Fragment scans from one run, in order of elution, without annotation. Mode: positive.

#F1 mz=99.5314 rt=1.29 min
Very strong [above 70% of base peak]: m/z 79.016, 87.006, 88.020
Strong [30-70%]: m/z 97.029

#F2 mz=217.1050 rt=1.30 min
Very strong [above 70% of base peak]: m/z 105.035
Strong [30-70%]: m/z 96.091, 105.055, 125.991, 130.964, 132.958, 138.997, 161.070, 170.111, 177.102, 179.004, 181.088, 182.023, 183.099, 189.046, 189.072, 190.000, 194.954, 195.049, 197.008, 199.028, 204.060, 206.050, 208.021, 211.208, 212.964
Medium [10-30%]: m/z 139.077, 146.999

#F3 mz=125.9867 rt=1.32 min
Very strong [above 70% of base peak]: m/z 84.960
Strong [30-70%]: m/z 88.025, 90.023, 98.999, 99.044, 106.992, 108.043, 109.102, 123.941, 124.052

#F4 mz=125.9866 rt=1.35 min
Very strong [above 70% of base peak]: m/z 84.961, 85.064, 105.035, 106.128, 107.084
Strong [30-70%]: m/z 97.068, 110.047
Medium [10-30%]: m/z 125.988

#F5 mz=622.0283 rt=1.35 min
Very strong [above 70% of base peak]: m/z 446.992, 490.503, 622.034
Strong [30-70%]: m/z 135.869, 186.012, 187.000, 239.965, 279.159, 299.126, 309.968, 329.011, 337.107, 338.095, 353.078, 395.222, 397.062, 409.141, 411.166, 415.970, 416.956, 439.171, 462.847, 469.509, 478.004, 527.106, 531.878, 537.366, 567.135

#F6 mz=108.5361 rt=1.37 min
Very strong [above 70% of base peak]: m/z 87.006, 97.035, 97.514
Strong [30-70%]: m/z 98.509, 104.477

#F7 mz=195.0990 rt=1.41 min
Very strong [above 70% of base peak]: m/z 195.097
Strong [30-70%]: m/z 106.042, 109.027, 116.966, 125.059, 133.084, 138.063, 148.977, 150.059, 154.967, 159.982, 161.012, 165.062, 165.984, 169.044, 172.967, 176.927
Medium [10-30%]: m/z 105.035, 122.971, 124.970, 136.071, 139.985, 141.983, 176.053, 180.991, 182.100, 188.222

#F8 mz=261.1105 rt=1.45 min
Very strong [above 70% of base peak]: m/z 192.003, 203.062, 235.990, 251.073
Strong [30-70%]: m/z 84.962, 99.080, 100.989, 143.109, 149.094, 157.026, 162.005, 175.060, 183.103, 200.937, 203.026, 208.940, 217.074, 221.037, 224.047, 228.070, 233.064, 235.090, 238.142, 238.934, 239.066, 241.124, 244.053, 251.111

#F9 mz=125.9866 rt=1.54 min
Very strong [above 70% of base peak]: m/z 84.960, 107.084
Strong [30-70%]: m/z 79.053, 81.110, 86.050, 87.030, 97.066, 99.079, 108.043
Medium [10-30%]: m/z 110.005

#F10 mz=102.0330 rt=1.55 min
Very strong [above 70% of base peak]: m/z 79.019, 88.024, 97.031
Strong [30-70%]: m/z 82.022, 84.962, 95.132, 100.030
Medium [10-30%]: m/z 85.024, 88.107

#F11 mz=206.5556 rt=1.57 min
Very strong [above 70% of base peak]: m/z 195.049
Strong [30-70%]: m/z 105.032, 125.990, 167.003, 171.066, 187.095, 195.134, 200.982, 204.057
Medium [10-30%]: m/z 102.063, 106.033, 119.143, 125.085, 137.105, 143.994, 146.060, 165.987, 170.061, 176.037, 180.123, 181.953, 182.990, 183.981, 184.964, 188.063, 189.072, 191.042, 197.006

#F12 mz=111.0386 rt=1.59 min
Very strong [above 70% of base peak]: m/z 88.021, 97.031
Strong [30-70%]: m/z 79.023, 87.003, 98.016, 108.020, 109.027
Medium [10-30%]: m/z 87.880, 90.920, 91.026, 96.011, 99.015, 111.042

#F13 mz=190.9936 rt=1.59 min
Very strong [above 70% of base peak]: m/z 167.977
Strong [30-70%]: m/z 139.983
Medium [10-30%]: m/z 80.947, 84.958, 93.076, 97.991, 104.914, 105.033, 119.048, 121.968, 125.986, 130.087, 143.996, 148.965, 149.961, 150.968, 152.050, 168.053, 168.976, 178.170, 180.978, 181.061, 183.180, 189.137, 190.993
Weak [below 10%]: m/z 87.044, 126.985, 137.070

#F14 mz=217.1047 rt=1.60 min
Very strong [above 70% of base peak]: m/z 217.105
Strong [30-70%]: m/z 158.059, 179.002, 194.943, 195.051, 197.008
Medium [10-30%]: m/z 97.066, 105.033, 132.015, 141.091, 152.969, 154.992, 158.076, 176.927, 177.931, 179.055, 183.094, 185.042, 187.928, 195.946, 201.109, 203.847, 204.055, 205.035, 212.956, 215.019
Weak [below 10%]: m/z 130.966, 204.157

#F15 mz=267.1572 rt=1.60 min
Very strong [above 70% of base peak]: m/z 267.156
Strong [30-70%]: m/z 83.088, 85.105, 95.090, 105.031, 114.092, 158.997, 159.115, 163.090, 175.081, 186.109, 194.072, 198.013, 207.165, 237.158, 249.149, 263.945
Medium [10-30%]: m/z 133.100, 167.108, 168.953, 178.978, 191.177, 207.016, 209.109, 226.916, 240.066, 244.010, 253.046

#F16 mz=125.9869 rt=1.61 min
Very strong [above 70% of base peak]: m/z 84.959
Strong [30-70%]: m/z 79.020, 95.921, 97.025, 99.082, 107.088, 111.023, 111.039, 115.026

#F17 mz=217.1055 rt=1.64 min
Very strong [above 70% of base peak]: m/z 105.031, 217.107
Strong [30-70%]: m/z 133.934
Medium [10-30%]: m/z 84.962, 97.991, 111.077, 125.988, 150.018, 155.002, 156.961, 160.988, 166.118, 177.004, 182.909, 183.030, 183.097, 185.050, 189.055, 192.977, 194.940, 195.054, 197.010, 199.067, 199.098, 201.190, 204.053, 215.258
Weak [below 10%]: m/z 204.768

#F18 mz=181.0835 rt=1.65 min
Very strong [above 70% of base peak]: m/z 181.081
Strong [30-70%]: m/z 141.961, 159.972
Medium [10-30%]: m/z 84.960, 97.029, 97.066, 97.968, 97.989, 105.033, 106.035, 107.049, 109.102, 112.990, 116.962, 124.048, 138.065, 141.067, 150.030, 155.098, 157.951, 158.967, 160.075, 161.055, 165.090, 167.067, 176.967
Weak [below 10%]: m/z 113.960, 157.140

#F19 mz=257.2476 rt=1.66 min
Very strong [above 70% of base peak]: m/z 89.060, 257.245
Strong [30-70%]: m/z 79.055, 83.048, 99.050, 105.035, 105.067, 116.002, 133.084, 139.109, 163.075, 164.084, 167.142, 179.001, 187.166, 195.044, 199.943, 209.066, 228.915, 229.038, 233.048, 237.103, 239.121, 240.128, 241.146, 244.050, 248.142, 249.051

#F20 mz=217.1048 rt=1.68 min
Very strong [above 70% of base peak]: m/z 217.106
Strong [30-70%]: m/z 87.045, 105.033, 106.036, 109.097, 125.993, 139.076, 145.009, 154.991, 160.990, 170.108, 175.107, 179.095, 183.106, 191.771, 194.948, 195.052, 200.033, 204.054, 204.080, 213.956, 215.021
Medium [10-30%]: m/z 141.048, 169.085, 175.073, 179.004, 182.906, 197.009

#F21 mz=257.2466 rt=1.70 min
Very strong [above 70% of base peak]: m/z 257.243
Strong [30-70%]: m/z 89.059, 93.071, 105.039, 105.053, 114.092, 129.087, 136.900, 163.076, 164.080, 164.155, 169.023, 179.007, 213.003, 214.113, 219.205, 220.942, 221.152, 228.064, 233.088, 236.100, 239.146, 240.159, 241.031, 241.102, 247.007, 249.855, 254.928

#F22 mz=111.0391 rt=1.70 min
Very strong [above 70% of base peak]: m/z 88.024
Strong [30-70%]: m/z 86.993
Medium [10-30%]: m/z 97.025

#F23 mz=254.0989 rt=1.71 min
Very strong [above 70% of base peak]: m/z 105.033, 254.097
Strong [30-70%]: m/z 89.062, 97.066, 123.042, 135.989, 140.963, 152.146, 160.012, 165.035, 171.012, 172.098, 174.994, 181.057, 182.001, 187.022, 193.090, 209.100, 217.155, 220.139, 225.143, 230.911, 234.937, 235.156, 237.155, 239.152, 248.011, 249.042

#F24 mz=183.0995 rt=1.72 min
Very strong [above 70% of base peak]: m/z 159.971, 183.099
Strong [30-70%]: m/z 97.970, 113.962, 141.958, 173.066
Medium [10-30%]: m/z 83.050, 84.963, 93.069, 97.066, 98.951, 101.060, 116.968, 120.044, 120.960, 123.044, 123.113, 125.059, 125.993, 137.063, 137.998, 142.965, 143.937, 149.089, 155.120, 162.010, 177.982, 181.072

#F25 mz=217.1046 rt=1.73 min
Very strong [above 70% of base peak]: m/z 105.034
Strong [30-70%]: m/z 204.054, 217.105
Medium [10-30%]: m/z 106.038, 107.092, 141.093, 143.996, 145.079, 158.930, 160.989, 165.104, 171.988, 173.014, 174.939, 176.964, 182.114, 186.049, 189.046, 191.012, 193.001, 195.050, 197.017, 197.066, 198.011, 198.957, 205.124, 207.056, 211.008

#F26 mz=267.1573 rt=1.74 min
Very strong [above 70% of base peak]: m/z 267.157
Strong [30-70%]: m/z 236.158
Medium [10-30%]: m/z 95.082, 99.078, 131.066, 138.987, 149.026, 165.025, 166.995, 167.111, 169.013, 186.117, 191.103, 193.048, 199.008, 205.155, 209.112, 221.155, 227.126, 235.169, 245.008, 245.038, 245.924, 247.936, 249.142, 250.157, 251.199, 253.986

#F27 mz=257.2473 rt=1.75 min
Very strong [above 70% of base peak]: m/z 184.075, 214.104
Strong [30-70%]: m/z 89.066, 103.080, 122.868, 141.058, 153.020, 156.896, 156.958, 163.076, 164.079, 167.147, 175.837, 177.123, 195.042, 197.005, 199.098, 216.025, 217.044, 219.049, 231.032, 231.053, 233.055, 233.999, 236.065, 236.087, 239.146, 240.137

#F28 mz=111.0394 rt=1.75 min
Very strong [above 70% of base peak]: m/z 99.012, 100.031
Strong [30-70%]: m/z 79.017, 83.013, 88.025, 97.028

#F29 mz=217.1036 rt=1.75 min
Very strong [above 70% of base peak]: m/z 217.106
Strong [30-70%]: m/z 105.035, 125.984, 194.947, 195.046, 202.125, 215.022
Medium [10-30%]: m/z 84.110, 97.989, 126.100, 158.927, 160.992, 165.092, 171.027, 171.045, 176.937, 179.000, 183.104, 185.987, 194.086, 196.040, 197.010, 199.064, 200.072, 201.038, 203.062, 204.062, 207.062

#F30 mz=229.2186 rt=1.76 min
Very strong [above 70% of base peak]: m/z 105.032, 109.064, 116.002, 149.061, 205.930, 212.133
Strong [30-70%]: m/z 118.087, 139.093, 141.055, 151.111, 161.004, 162.988, 165.099, 171.100, 179.033, 182.906, 184.980, 193.134, 195.101, 198.137, 200.047, 206.076, 209.049, 212.099, 213.075, 215.021, 221.028, 221.072

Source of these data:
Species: Homo sapiens
MS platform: maXis (Bruker Daltonics maXis series)
Preparation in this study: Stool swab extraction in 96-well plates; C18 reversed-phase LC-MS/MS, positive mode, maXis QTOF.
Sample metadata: material: human stool
Dataset: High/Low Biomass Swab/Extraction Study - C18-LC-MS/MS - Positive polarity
